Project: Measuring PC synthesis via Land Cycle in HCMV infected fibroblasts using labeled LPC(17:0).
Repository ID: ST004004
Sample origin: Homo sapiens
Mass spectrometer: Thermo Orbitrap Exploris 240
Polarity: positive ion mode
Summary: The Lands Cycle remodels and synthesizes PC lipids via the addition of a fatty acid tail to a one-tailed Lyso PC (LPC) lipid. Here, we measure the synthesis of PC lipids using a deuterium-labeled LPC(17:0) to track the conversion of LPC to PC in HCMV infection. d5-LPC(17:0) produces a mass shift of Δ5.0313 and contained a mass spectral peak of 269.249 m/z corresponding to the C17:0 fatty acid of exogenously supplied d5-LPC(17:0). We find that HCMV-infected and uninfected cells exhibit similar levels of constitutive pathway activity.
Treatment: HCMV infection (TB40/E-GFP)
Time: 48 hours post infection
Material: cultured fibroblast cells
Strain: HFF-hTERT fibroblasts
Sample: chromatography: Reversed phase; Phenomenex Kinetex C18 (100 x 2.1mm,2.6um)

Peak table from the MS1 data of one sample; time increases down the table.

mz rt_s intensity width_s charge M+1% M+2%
792.7594 806 7.8e4 5 - - -
1056.9905 806 7.3e4 4 1 44 -
771.6417 806 6.8e4 4 1 49 -
910.8371 806 5.7e4 5 - - -
965.9294 806 5.7e4 8 - - -
978.8492 806 5.5e4 32 1 52 -
1011.9138 806 5.3e4 7 - - -
1018.9735 808 3.8e5 8 1 79 28
939.8350 808 1.5e5 6 1 82 35
1092.3069 808 7.8e4 4 2 99 -
1004.9584 808 7.2e4 6 1 71 -
934.8796 808 5.8e5 7 1 59 -
936.8876 810 1.5e5 8 1 29 -
738.7129 811 1.2e5 4 1 48 -
743.6678 811 8.8e4 5 - - -
822.8059 812 1.0e5 5 1 60 -
744.6711 812 7.3e4 4 - - -
781.6834 813 5.3e5 5 1 60 18
846.8061 813 1.6e5 4 1 57 -
803.7391 813 1.3e5 5 1 44 -
818.7753 813 1.0e5 4 1 68 -
1002.9418 813 6.4e4 7 - - -
1044.9892 814 6.1e5 6 1 77 28
965.8508 814 1.7e5 7 1 89 37
1030.9737 814 1.5e5 5 1 73 -
797.6569 814 8.0e4 4 1 59 -
991.8666 815 8.4e4 8 - - -
986.9104 816 4.0e5 9 1 67 -
1071.0049 816 2.3e5 8 1 82 35
1056.9900 816 6.3e4 7 - - -
764.7286 817 5.4e4 8 - - -
992.8695 818 5.2e4 9 - - -
797.7719 819 5.5e4 4 - - -
876.9105 819 1.3e5 4 1 81 -
948.8955 819 1.0e5 4 1 75 -
886.8378 819 5.3e4 4 1 67 -
802.7436 819 5.2e4 5 - - -
1032.9887 820 9.8e4 4 1 52 -
775.7900 820 8.7e4 4 1 42 -
922.8573 820 1.6e5 5 1 76 -
